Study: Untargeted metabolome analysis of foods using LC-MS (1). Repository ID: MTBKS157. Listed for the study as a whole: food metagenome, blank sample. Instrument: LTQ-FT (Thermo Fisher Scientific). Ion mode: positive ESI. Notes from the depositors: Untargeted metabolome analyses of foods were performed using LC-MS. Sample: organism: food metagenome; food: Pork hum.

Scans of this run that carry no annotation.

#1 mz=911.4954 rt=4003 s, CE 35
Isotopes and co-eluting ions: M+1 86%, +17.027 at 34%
422.272 10
559.274 12
722.545 83
723.931 100
798.494 30
844.580 63
868.181 16
875.546 18
889.362 16
892.504 46
893.382 9

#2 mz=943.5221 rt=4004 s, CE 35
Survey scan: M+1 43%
298.940 57
320.964 52
421.300 71
423.259 16
424.305 45
441.049 19
441.700 51
551.501 61
581.521 14
616.940 89
668.455 51
713.809 46
879.765 40
908.392 100

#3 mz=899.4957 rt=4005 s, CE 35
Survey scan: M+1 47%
365.036 10
657.590 47
708.473 100
800.317 20
818.519 42

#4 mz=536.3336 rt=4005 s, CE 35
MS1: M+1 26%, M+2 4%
518.353 100

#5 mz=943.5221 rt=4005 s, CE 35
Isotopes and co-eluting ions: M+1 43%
587.314 79
619.091 36
745.659 100
789.575 29
847.498 23

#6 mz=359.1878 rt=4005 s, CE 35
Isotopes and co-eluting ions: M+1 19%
135.030 3
136.960 3
147.144 2
159.052 4
161.010 2
167.177 3
170.975 4
175.061 3
176.786 2
181.209 2
195.172 4
207.065 3
221.220 3
241.191 7
257.139 2
259.175 11
277.313 100
295.166 12
313.205 2
323.320 3
340.671 11
341.356 21

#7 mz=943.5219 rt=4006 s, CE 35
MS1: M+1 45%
425.799 33
518.670 71
600.675 100
617.147 74
910.382 28
926.046 64

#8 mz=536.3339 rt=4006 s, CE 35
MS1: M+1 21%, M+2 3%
476.552 1
499.684 3
500.556 2
501.434 1
518.360 100
519.311 1

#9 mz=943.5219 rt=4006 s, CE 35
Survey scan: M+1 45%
452.351 16
597.691 34
599.356 38
600.592 44
606.428 82
717.816 15
738.526 52
777.272 58
782.565 100
891.532 53
901.329 36
906.759 25
909.475 18
915.185 45

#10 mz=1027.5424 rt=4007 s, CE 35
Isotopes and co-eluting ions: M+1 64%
276.799 41
406.477 18
844.145 100
927.466 14
957.148 18
993.428 16

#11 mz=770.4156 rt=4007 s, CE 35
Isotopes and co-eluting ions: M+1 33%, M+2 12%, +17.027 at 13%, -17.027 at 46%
277.151 94
374.425 20
439.282 36
503.409 33
531.627 37
560.524 29
605.598 50
608.269 13
657.573 94
670.574 19
672.431 20
677.802 47
688.422 38
707.745 40
735.151 100
751.385 33
752.531 44

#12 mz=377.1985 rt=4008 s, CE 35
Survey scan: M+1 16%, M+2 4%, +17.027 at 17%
277.311 1
295.225 3
359.154 100

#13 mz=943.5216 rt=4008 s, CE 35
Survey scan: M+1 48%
297.350 8
405.328 25
408.410 31
417.134 8
424.699 13
440.832 10
441.447 22
468.332 7
565.079 18
617.302 15
618.281 21
700.274 30
779.114 19
791.581 29
798.266 22
908.172 24
931.251 100

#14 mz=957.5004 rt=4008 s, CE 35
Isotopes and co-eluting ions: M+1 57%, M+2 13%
329.385 15
421.424 7
439.216 41
561.322 11
581.342 7
582.209 8
596.759 7
597.425 100
761.137 9
763.929 15
768.987 49
782.126 19
797.422 23
808.408 14
839.154 23
862.709 56
870.519 3
916.256 36
928.460 14
938.371 13

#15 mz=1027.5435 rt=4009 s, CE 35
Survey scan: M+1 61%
495.695 22
569.548 92
755.647 42
791.715 100
891.891 15

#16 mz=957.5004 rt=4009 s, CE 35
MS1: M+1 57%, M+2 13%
282.167 36
320.771 20
439.412 16
440.440 41
490.232 36
597.331 33
598.528 49
615.761 18
714.232 19
751.991 36
845.407 100
860.040 23
892.816 11
935.608 16
940.742 73

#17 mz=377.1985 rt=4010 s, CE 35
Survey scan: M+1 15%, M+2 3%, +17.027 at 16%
277.103 1
283.106 2
295.134 3
340.788 2
359.131 100

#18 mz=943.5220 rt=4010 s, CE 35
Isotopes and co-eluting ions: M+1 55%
363.221 22
782.147 100
797.547 89

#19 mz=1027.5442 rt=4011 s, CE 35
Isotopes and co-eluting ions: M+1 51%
286.100 11
375.847 32
466.803 26
828.868 48
955.052 100
968.302 9

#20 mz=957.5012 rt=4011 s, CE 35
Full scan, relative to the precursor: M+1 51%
439.090 37
440.341 5
558.284 16
584.422 6
598.270 11
615.814 80
797.644 6
922.470 100

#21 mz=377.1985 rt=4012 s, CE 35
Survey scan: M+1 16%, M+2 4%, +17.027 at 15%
295.222 2
340.876 2
359.114 100

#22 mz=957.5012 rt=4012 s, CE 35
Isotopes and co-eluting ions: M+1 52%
381.396 8
420.341 15
439.380 100
569.201 27
579.565 21
597.419 81
615.191 73
633.027 4
697.559 14
793.630 28
794.694 8

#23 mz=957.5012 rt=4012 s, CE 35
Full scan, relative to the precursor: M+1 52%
324.803 8
382.378 24
421.249 48
422.689 9
439.256 26
440.379 48
580.428 14
597.352 32
598.371 100
615.927 8
633.344 30
739.676 11
741.548 10
778.223 5
796.601 33
872.801 7
886.552 10
891.714 18
896.940 15
912.386 6
936.971 5
938.484 7

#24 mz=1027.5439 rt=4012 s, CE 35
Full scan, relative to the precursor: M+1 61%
483.688 9
612.762 9
737.067 17
846.492 6
848.557 17
858.304 8
950.549 6
1001.657 100
1010.769 48

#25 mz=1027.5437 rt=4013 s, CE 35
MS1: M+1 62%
658.641 5
817.991 9
902.863 100
905.414 14
989.653 9
1010.671 18

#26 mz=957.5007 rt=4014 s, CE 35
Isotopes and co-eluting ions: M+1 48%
287.137 100

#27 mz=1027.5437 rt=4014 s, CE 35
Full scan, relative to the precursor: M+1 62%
898.408 5
901.696 40
928.975 100
993.636 9

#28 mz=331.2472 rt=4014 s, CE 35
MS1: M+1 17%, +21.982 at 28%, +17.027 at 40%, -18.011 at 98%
203.139 3
205.063 2
261.789 3
277.294 6
281.117 4
283.237 3
295.338 100
298.982 1
300.063 1
312.068 2
313.250 57
326.953 1

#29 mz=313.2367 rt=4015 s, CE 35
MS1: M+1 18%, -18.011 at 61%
107.075 1
125.009 2
253.232 6
271.200 2
277.299 8
281.350 1
295.156 100
296.132 2

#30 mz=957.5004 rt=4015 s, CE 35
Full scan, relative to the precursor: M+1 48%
422.175 9
441.301 12
582.037 4
597.462 23
598.413 32
599.329 100
617.171 38
708.890 10
797.310 48
842.242 45

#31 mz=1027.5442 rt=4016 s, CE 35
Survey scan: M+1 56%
336.038 80
772.399 100

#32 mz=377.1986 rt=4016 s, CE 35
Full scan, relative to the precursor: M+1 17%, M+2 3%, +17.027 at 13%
113.113 2
123.049 2
183.214 1
261.171 2
272.823 1
296.088 2
306.913 1
360.276 100
361.161 2

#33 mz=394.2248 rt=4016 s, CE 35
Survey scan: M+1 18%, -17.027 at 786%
241.237 1
247.127 2
272.140 1
279.199 3
289.187 1
295.182 3
323.351 1
340.987 2
359.204 50
376.892 100

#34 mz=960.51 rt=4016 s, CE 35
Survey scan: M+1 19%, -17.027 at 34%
422.434 48
582.526 10
597.223 96
598.374 100
599.367 87
604.471 15
798.296 41

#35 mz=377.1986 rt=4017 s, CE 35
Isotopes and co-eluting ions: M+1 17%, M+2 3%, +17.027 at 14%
137.167 2
163.129 1
221.148 1
226.977 2
233.145 2
284.137 1
296.288 8
309.200 2
317.091 3
342.219 3
343.064 5
360.153 100
361.209 4
369.821 8

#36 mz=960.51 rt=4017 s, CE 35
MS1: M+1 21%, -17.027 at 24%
275.345 24
328.295 9
356.401 19
439.012 100
600.359 83
798.467 21
897.300 20

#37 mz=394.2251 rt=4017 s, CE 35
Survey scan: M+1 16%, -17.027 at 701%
172.846 2
210.144 1
277.036 2
295.122 3
323.312 1
340.803 2
344.958 2
359.207 40
376.920 100
381.693 4

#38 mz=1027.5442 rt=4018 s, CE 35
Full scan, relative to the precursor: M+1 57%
725.239 100

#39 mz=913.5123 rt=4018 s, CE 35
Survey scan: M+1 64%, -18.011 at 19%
423.402 62
495.229 51
572.873 40
656.318 13
660.136 40
838.250 100

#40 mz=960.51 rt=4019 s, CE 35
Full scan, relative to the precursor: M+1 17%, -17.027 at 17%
379.280 6
440.346 49
453.890 31
464.500 39
569.458 14
618.199 11
681.423 17
810.948 100

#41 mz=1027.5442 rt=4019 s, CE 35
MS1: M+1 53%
516.893 100
558.755 96

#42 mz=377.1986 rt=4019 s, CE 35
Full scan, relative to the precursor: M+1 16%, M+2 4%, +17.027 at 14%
118.926 4
152.877 1
158.924 1
177.212 2
185.179 1
216.939 2
247.985 2
275.335 2
283.276 1
284.239 3
287.241 2
289.041 2
292.063 1
296.215 3
303.995 2
315.346 1
319.829 2
332.991 1
337.192 1
342.970 5
360.164 100
361.123 8

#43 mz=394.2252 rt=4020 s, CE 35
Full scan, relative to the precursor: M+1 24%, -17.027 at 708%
156.939 1
177.043 1
327.258 3
359.261 67
366.295 1
377.220 100

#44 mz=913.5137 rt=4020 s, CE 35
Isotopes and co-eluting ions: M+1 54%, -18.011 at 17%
343.262 50
450.885 25
567.263 20
586.283 19
669.505 34
701.427 10
711.559 100
754.711 88
801.541 38
813.268 15
815.425 24
876.806 41
877.758 39

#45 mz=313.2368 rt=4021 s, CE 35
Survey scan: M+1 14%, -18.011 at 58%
99.119 1
134.897 1
154.901 3
199.195 1
212.893 3
243.248 1
253.250 3
267.196 3
269.219 2
277.227 5
285.130 2
295.141 100

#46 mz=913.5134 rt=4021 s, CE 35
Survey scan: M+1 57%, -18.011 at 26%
423.370 26
475.147 97
489.297 40
617.285 74
776.757 80
782.630 30
815.327 79
841.592 60
853.387 24
861.624 100
872.716 70
875.783 78

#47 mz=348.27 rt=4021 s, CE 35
136.062 31
172.849 30
187.173 27
208.236 23
214.086 27
233.237 7
235.035 30
261.874 45
263.228 20
264.017 32
275.216 24
277.338 25
283.076 10
291.898 14
295.117 9
298.848 35
306.898 15
312.814 8
319.961 23
330.190 100
331.076 97
333.374 10

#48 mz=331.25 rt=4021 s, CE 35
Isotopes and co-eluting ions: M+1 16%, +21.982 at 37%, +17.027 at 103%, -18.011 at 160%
98.857 3
113.152 1
123.094 2
156.860 1
177.001 3
179.187 2
197.205 2
202.077 2
202.859 5
207.080 2
232.954 2
249.057 8
252.880 15
254.917 9
275.018 1
275.888 1
277.150 6
290.061 2
295.320 100
299.277 4
303.308 1
313.295 94

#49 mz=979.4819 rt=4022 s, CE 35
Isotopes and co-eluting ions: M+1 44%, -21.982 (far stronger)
299.119 2
329.235 1
347.204 18
360.900 2
431.235 12
443.252 5
461.241 15
477.364 1
479.337 3
505.128 2
523.272 100
541.124 3
541.732 3
619.489 4
771.921 6
817.712 12
818.348 2
845.783 7
878.674 5
881.360 1
903.642 2
949.810 4

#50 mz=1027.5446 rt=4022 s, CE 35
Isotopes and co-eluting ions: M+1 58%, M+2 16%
588.659 8
842.123 100
867.748 16
919.267 7
931.498 20

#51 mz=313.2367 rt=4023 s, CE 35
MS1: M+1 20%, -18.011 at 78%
109.024 1
155.153 3
200.963 3
227.089 1
228.803 1
253.102 4
263.986 2
285.140 1
295.167 100

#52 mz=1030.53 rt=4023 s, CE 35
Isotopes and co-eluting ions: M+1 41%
940.360 100

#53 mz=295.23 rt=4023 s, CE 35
165.074 2
171.001 1
179.003 1
259.219 4
277.250 100

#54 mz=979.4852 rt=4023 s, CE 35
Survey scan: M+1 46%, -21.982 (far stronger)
299.149 1
347.243 11
365.401 2
407.301 5
431.206 12
443.326 8
461.306 26
479.353 2
487.197 2
505.266 2
523.277 100
540.568 1
655.639 4
817.511 7
845.490 2
903.810 3
917.259 1
933.554 1
936.120 2
944.019 3

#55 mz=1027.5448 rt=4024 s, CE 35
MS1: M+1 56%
329.458 100
512.280 21

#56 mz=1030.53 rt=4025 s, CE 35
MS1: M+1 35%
622.340 15
883.537 100
971.083 42
1026.173 46

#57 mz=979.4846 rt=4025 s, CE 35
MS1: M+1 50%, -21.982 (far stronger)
347.057 11
365.059 7
407.268 1
431.254 14
433.314 1
443.363 7
461.180 16
479.320 3
487.401 4
505.295 1
523.348 100
541.245 3
817.548 2
845.778 8
899.529 2
903.770 7

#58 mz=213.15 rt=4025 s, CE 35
148.905 2
170.907 1
177.101 2
183.164 1
195.030 100

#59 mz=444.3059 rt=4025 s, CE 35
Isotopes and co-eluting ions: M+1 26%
209.211 30
225.251 15
242.113 18
246.938 12
283.124 23
324.282 9
355.204 6
384.052 18
387.334 27
391.385 7
395.035 14
399.082 96
408.463 13
409.246 36
413.482 31
426.208 100
435.462 7

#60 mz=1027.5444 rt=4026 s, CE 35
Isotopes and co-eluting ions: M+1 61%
748.537 89
754.300 17
947.499 100
1012.401 46

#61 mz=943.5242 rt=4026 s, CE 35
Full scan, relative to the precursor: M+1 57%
288.127 41
481.779 93
597.665 100
645.441 100
809.921 63

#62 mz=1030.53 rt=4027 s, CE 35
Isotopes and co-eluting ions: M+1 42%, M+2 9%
340.716 30
456.478 89
955.309 43
1004.749 100
1005.386 69

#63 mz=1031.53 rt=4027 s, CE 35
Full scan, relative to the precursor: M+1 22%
453.335 41
711.351 100
898.466 11
